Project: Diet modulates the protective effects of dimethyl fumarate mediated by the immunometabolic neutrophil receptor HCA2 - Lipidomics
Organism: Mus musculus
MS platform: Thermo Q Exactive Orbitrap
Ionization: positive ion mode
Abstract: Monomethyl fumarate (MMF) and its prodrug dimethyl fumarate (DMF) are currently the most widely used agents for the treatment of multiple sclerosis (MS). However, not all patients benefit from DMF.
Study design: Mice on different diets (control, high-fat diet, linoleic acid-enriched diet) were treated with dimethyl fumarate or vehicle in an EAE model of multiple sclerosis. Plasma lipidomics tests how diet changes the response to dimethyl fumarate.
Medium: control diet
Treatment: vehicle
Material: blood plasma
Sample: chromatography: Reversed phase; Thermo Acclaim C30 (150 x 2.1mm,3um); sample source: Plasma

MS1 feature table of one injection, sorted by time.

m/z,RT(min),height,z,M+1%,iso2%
671.5732,27.30,3.1e5,1,46,-
850.7843,27.30,3.0e5,1,53,17
575.5019,27.30,2.7e5,-,-,-
928.8315,27.30,2.6e5,-,-,-
601.5185,27.30,2.6e5,-,-,-
603.5329,27.30,2.5e5,1,41,-
846.7544,27.30,2.5e5,1,57,-
874.7863,29.36,7.9e5,1,56,-
876.8010,29.36,6.8e5,1,52,24
900.8023,29.36,5.1e5,1,60,-
872.7709,29.36,4.6e5,1,60,-
898.7873,29.36,4.3e5,1,57,-
879.7418,29.36,3.4e5,1,62,-
695.5742,29.36,3.0e5,1,54,-
904.8309,29.36,2.3e5,1,60,-
848.7706,29.36,2.1e5,1,59,-
874.7862,30.38,7.4e5,1,56,-
876.8009,30.38,6.7e5,1,52,20
902.8177,30.38,5.4e5,1,55,-
900.8025,30.38,4.9e5,1,59,-
898.7870,30.38,3.8e5,1,61,-
879.7413,30.38,3.8e5,1,57,-
872.7708,30.38,3.8e5,1,58,-
695.5740,30.38,3.5e5,1,50,-
881.7569,30.38,2.9e5,1,57,-
369.3513,30.38,2.6e5,-,-,-
905.7572,30.38,2.1e5,1,53,-
903.7423,30.38,2.0e5,1,55,-
876.8009,31.69,7.4e5,1,54,23
369.3513,31.69,4.6e5,1,32,-
690.6186,31.69,2.6e5,1,53,-
874.7859,31.71,7.9e5,1,62,-
902.8172,31.71,6.3e5,1,58,-
900.8019,31.71,5.6e5,1,65,-
872.7705,31.71,4.8e5,1,56,-
898.7864,31.71,4.5e5,1,63,-
493.4804,31.71,3.2e5,-,-,-
879.7415,31.71,2.9e5,1,58,-
881.7568,31.71,2.6e5,1,54,26
695.5741,31.71,2.6e5,1,72,-
848.7703,31.71,2.3e5,1,51,-
874.7853,32.46,4.5e5,1,64,-
900.8016,32.46,3.0e5,1,61,-
898.7866,32.46,2.3e5,1,54,-
877.8045,32.46,2.3e5,-,-,-
879.7405,32.46,2.2e5,1,58,-
874.7845,32.58,5.6e6,1,61,-
876.7996,32.58,5.1e6,1,57,25
902.8150,32.58,4.2e6,1,61,-
900.7997,32.58,4.1e6,1,57,-
872.7692,32.58,3.1e6,1,62,-
898.7846,32.58,3.0e6,1,62,-
904.8296,32.58,2.4e6,1,59,-
695.5728,32.58,2.1e6,1,48,-
879.7394,32.58,1.9e6,1,64,-
881.7544,32.58,1.8e6,1,53,24
926.8154,32.58,1.6e6,1,58,-
369.3509,32.58,1.6e6,-,-,-
848.7689,32.58,1.5e6,1,65,-
786.5998,32.58,1.2e6,1,49,-
930.8452,32.58,1.2e6,-,-,-
690.6179,32.58,1.1e6,-,-,-
905.7560,32.58,1.1e6,1,51,-
897.7730,32.58,1.1e6,-,-,-
877.7260,32.58,1.0e6,-,-,-
850.7833,32.58,1.0e6,1,44,-
903.7413,32.58,1.0e6,1,59,-
907.7705,32.58,8.7e5,1,44,-
901.7257,32.58,7.9e5,-,-,-
760.5836,32.58,7.8e5,-,-,-
948.8010,32.58,7.4e5,-,-,-
758.5685,32.58,7.3e5,1,53,-
810.5998,32.58,6.7e5,-,-,-
577.5183,32.58,6.6e5,-,-,-
846.7533,32.58,6.0e5,-,-,-
782.5684,32.58,5.5e5,-,-,-
853.7239,32.58,5.4e5,-,-,-
603.5333,32.58,4.9e5,-,-,-
495.9041,32.58,4.6e5,-,-,-
784.5837,32.58,3.9e5,-,-,-
954.8433,32.58,3.6e5,-,-,-
855.7380,32.58,3.5e5,-,-,-
822.7535,32.58,3.0e5,-,-,-
830.8009,32.58,2.5e5,-,-,-
521.5119,32.58,2.5e5,-,-,-
541.8733,32.58,2.5e5,-,-,-
975.8205,32.58,2.3e5,-,-,-
465.4491,32.58,2.2e5,-,-,-
587.9149,32.58,2.2e5,-,-,-
813.6855,32.58,2.2e5,-,-,-
549.5430,33.24,2.2e5,-,-,-
874.7857,33.46,5.3e5,1,57,-
876.8005,33.46,5.1e5,1,54,20
902.8166,33.46,4.4e5,1,60,-
900.8016,33.46,3.6e5,1,64,-
879.7408,33.46,3.1e5,1,56,-
898.7870,33.46,2.4e5,1,60,-
872.7707,33.46,2.3e5,1,64,-
881.7567,33.46,2.3e5,1,56,-
874.7852,33.82,5.0e5,1,56,-
876.8002,33.82,4.6e5,1,58,26
900.8019,33.82,3.2e5,1,66,-
872.7695,33.82,2.7e5,1,60,-
898.7863,33.82,2.7e5,1,60,-
369.3510,33.82,2.3e5,-,-,-
879.7405,33.82,2.2e5,1,61,-
695.5735,33.82,2.1e5,-,-,-
904.8298,33.82,2.1e5,1,54,-
577.5740,33.82,2.0e5,-,-,-
876.8001,34.09,5.5e5,1,61,-
874.7853,34.09,5.0e5,1,59,-
900.8019,34.09,3.7e5,1,57,-
898.7869,34.09,2.9e5,-,-,-
872.7697,34.09,2.9e5,1,54,-
369.3510,34.09,2.5e5,-,-,-
879.7405,34.09,2.4e5,-,-,-
874.7854,34.20,9.2e5,1,53,-
876.8004,34.20,8.7e5,1,57,23
902.8167,34.20,6.5e5,1,57,-
900.8015,34.20,5.7e5,1,59,-
872.7703,34.20,4.7e5,1,61,-
898.7866,34.20,4.5e5,1,56,-
881.7562,34.20,3.9e5,1,49,22
879.7407,34.20,3.9e5,1,55,-
848.7702,34.20,3.1e5,1,56,-
695.5736,34.20,3.0e5,1,56,-
896.7683,34.20,2.7e5,1,54,-
905.7565,34.20,2.2e5,1,61,-
877.7262,34.20,2.1e5,1,64,-
786.6005,34.20,2.1e5,1,48,-
903.7425,34.20,2.0e5,1,48,-
509.9203,34.20,2.0e5,1,15,-
369.3512,34.22,2.3e5,1,33,-
608.6160,35.52,3.1e5,-,-,-
493.4988,35.52,2.1e5,-,-,-
876.8012,35.65,2.3e5,-,-,-
495.9046,35.65,2.0e5,1,22,-
553.5564,35.92,2.2e5,-,-,-
520.5272,36.27,2.6e5,-,-,-
876.8001,36.32,3.3e5,1,62,-
874.7853,36.32,3.1e5,1,61,-
900.8025,36.32,2.2e5,1,64,-
464.4645,36.36,5.7e5,1,36,-
492.4958,36.36,5.4e5,-,-,-
524.5222,36.38,4.4e5,-,-,-
636.6473,36.52,2.3e5,-,-,-
580.5847,36.56,3.7e5,-,-,-
552.5534,36.65,5.0e5,-,-,-
920.8392,36.71,9.9e5,1,16,-
852.8519,36.71,9.7e5,1,14,-
256.2989,36.71,9.2e5,1,18,-
716.8774,36.71,8.6e5,1,10,-
1056.8139,36.71,7.9e5,1,18,-
784.8646,36.71,7.8e5,1,13,-
786.5980,36.71,6.9e5,1,49,-
974.8109,36.71,6.9e5,1,15,-
758.5672,36.71,6.1e5,1,53,-
874.7835,36.71,5.6e5,1,53,-
876.7983,36.71,5.4e5,1,43,27
1002.8431,36.71,4.6e5,1,17,-
1070.8308,36.71,4.4e5,-,-,-
934.8555,36.71,4.3e5,-,-,-
730.8931,36.71,3.5e5,-,-,-
1138.8187,36.71,3.4e5,1,28,-
782.5671,36.71,3.2e5,-,-,-
1178.7720,36.71,3.2e5,-,-,-
369.3504,36.71,3.0e5,-,-,-
954.8329,36.71,2.9e5,-,-,-
662.9057,36.71,2.9e5,-,-,-
1090.8082,36.71,2.5e5,-,-,-
903.8181,36.71,2.5e5,-,-,-
1022.8204,36.71,2.5e5,-,-,-
810.5981,36.71,2.4e5,-,-,-
1274.7921,36.71,2.4e5,1,47,-
872.7690,36.71,2.3e5,-,-,-
898.7849,36.71,2.3e5,-,-,-
1246.7588,36.71,2.1e5,-,-,-
510.5062,36.71,2.1e5,-,-,-
988.8265,36.75,9.7e5,1,18,-
702.8617,36.75,9.4e5,1,9,-
634.8743,36.75,9.4e5,1,11,-
770.8486,36.75,8.8e5,1,11,-
648.8900,36.75,8.7e5,-,-,-
566.8870,36.75,8.6e5,1,9,-
580.9026,36.75,8.3e5,1,8,-
430.9124,36.75,8.2e5,-,-,-
498.8997,36.75,7.9e5,1,8,-
906.8227,36.75,7.9e5,1,16,-
838.8362,36.75,7.6e5,1,13,-
444.9281,36.75,7.2e5,1,8,-
512.9153,36.75,6.9e5,1,9,-
1124.8013,36.75,6.6e5,1,18,-
1042.7974,36.75,5.6e5,1,21,-
1192.7884,36.75,5.0e5,1,30,-
866.8683,36.75,4.7e5,1,14,-
1110.7857,36.75,4.3e5,1,21,-
1260.7757,36.75,3.7e5,-,-,-
798.8807,36.75,3.2e5,-,-,-
594.9183,36.75,3.1e5,-,-,-
1206.8059,36.75,3.0e5,-,-,-
1328.7632,36.75,2.9e5,-,-,-
458.9437,36.75,2.8e5,-,-,-
845.8433,36.75,2.2e5,-,-,-
886.8445,36.75,2.2e5,-,-,-
1396.7524,36.75,2.2e5,-,-,-
947.8244,36.75,2.1e5,-,-,-
509.8834,36.75,2.1e5,-,-,-
526.9310,36.75,2.1e5,-,-,-
523.8981,36.75,2.1e5,-,-,-
331.0443,36.79,2.7e5,-,-,-
411.0932,36.79,2.4e5,1,25,-
